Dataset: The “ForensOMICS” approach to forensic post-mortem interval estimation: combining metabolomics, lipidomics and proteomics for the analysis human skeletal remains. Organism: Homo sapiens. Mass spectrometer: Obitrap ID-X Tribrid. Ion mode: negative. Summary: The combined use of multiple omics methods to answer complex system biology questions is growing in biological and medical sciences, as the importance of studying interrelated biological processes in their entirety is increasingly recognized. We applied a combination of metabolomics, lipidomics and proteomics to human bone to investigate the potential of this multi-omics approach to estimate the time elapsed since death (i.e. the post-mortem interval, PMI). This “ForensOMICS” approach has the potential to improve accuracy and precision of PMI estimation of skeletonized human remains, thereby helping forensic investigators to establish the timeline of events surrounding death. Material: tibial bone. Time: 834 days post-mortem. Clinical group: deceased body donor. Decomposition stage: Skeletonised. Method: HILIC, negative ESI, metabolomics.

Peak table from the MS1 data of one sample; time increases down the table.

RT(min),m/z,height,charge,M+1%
2.39,459.238,3.5e4,-,-
2.40,355.153,1.6e5,1,25
2.40,653.403,1.0e5,1,45
2.40,755.507,7.1e4,-,-
2.40,361.124,4.0e4,-,-
2.40,395.334,3.8e4,-,-
2.40,563.415,3.6e4,-,-
2.41,611.486,1.5e5,1,48
2.41,497.419,9.9e4,1,30
2.41,657.547,5.5e4,1,53
2.41,457.315,5.2e4,-,-
2.41,880.514,3.6e4,-,-
2.41,625.447,3.5e4,-,-
2.42,691.395,1.9e5,1,41
2.42,447.062,1.8e5,1,40
2.42,753.490,5.6e4,1,57
2.42,393.260,4.9e4,-,-
2.42,769.411,3.9e4,-,-
2.42,655.418,2.0e5,1,51
2.42,620.498,1.0e5,1,43
2.42,447.090,3.9e4,-,-
2.43,815.401,6.1e4,1,52
2.43,398.325,5.5e4,-,-
2.43,379.320,4.4e4,-,-
2.43,374.905,3.8e4,-,-
2.43,506.289,3.6e4,-,-
2.44,750.479,1.5e5,1,42
2.44,718.414,1.3e5,1,45
2.44,566.344,1.2e5,1,35
2.44,394.330,1.1e5,-,-
2.44,445.176,9.1e4,-,-
2.44,660.398,9.0e4,-,-
2.44,453.356,8.2e4,1,44
2.44,523.069,7.1e4,1,36
2.44,521.071,6.7e4,-,-
2.44,443.347,6.5e4,-,-
2.44,592.463,6.4e4,-,-
2.44,536.197,6.1e4,-,-
2.44,469.126,5.5e4,-,-
2.44,657.471,5.3e4,-,-
2.44,893.525,5.2e4,-,-
2.44,470.322,5.1e4,-,-
2.44,618.350,4.9e4,-,-
2.44,439.352,4.8e4,-,-
2.44,446.180,4.5e4,-,-
2.44,821.560,4.4e4,-,-
2.44,561.301,4.2e4,-,-
2.44,847.577,3.8e4,1,71
2.44,367.085,3.6e4,-,-
2.44,733.133,3.6e4,-,-
2.44,799.000,3.5e4,-,-
2.45,416.282,1.0e5,-,-
2.45,769.522,1.0e5,-,-
2.45,493.067,9.6e4,1,41
2.45,684.424,7.3e4,-,-
2.45,452.311,5.8e4,-,-
2.45,837.592,4.9e4,-,-
2.45,366.086,4.6e4,-,-
2.45,847.533,4.5e4,-,-
2.45,691.437,3.9e4,-,-
2.45,771.522,3.8e4,-,-
2.45,531.370,3.8e4,-,-
2.45,565.444,3.6e4,-,-
2.45,849.590,3.6e4,-,-
2.46,683.421,7.1e4,-,-
2.46,438.287,4.9e4,-,-
2.46,519.367,4.8e4,-,-
2.46,796.543,4.2e4,-,-
2.46,643.420,4.2e4,-,-
2.46,686.428,4.2e4,-,-
2.46,471.329,3.8e4,-,-
2.47,576.428,9.0e4,-,-
2.47,469.276,8.8e4,1,43
2.47,580.456,8.4e4,-,-
2.47,600.373,7.0e4,-,-
2.47,523.434,6.8e4,-,-
2.47,472.337,6.5e4,-,-
2.47,606.438,6.1e4,-,-
2.47,693.453,4.8e4,-,-
2.47,699.502,4.8e4,-,-
2.47,738.479,4.5e4,-,-
2.47,404.289,3.7e4,-,-
2.48,421.069,1.2e5,1,30
2.48,482.086,1.2e5,1,43
2.48,505.088,1.1e5,1,29
2.48,439.304,8.0e4,1,35
2.48,770.526,6.6e4,-,-
2.48,688.389,6.5e4,-,-
2.48,891.517,5.0e4,1,80
2.48,823.576,4.4e4,-,-
2.48,469.363,4.4e4,-,-
2.48,596.400,4.3e4,-,-
2.48,500.438,4.2e4,-,-
2.48,400.295,3.7e4,-,-
2.48,737.506,3.6e4,-,-
2.49,422.325,1.1e5,1,28
2.49,653.447,8.0e4,1,53
2.49,398.268,5.6e4,-,-
2.49,495.180,4.8e4,-,-
2.49,805.619,4.6e4,-,-
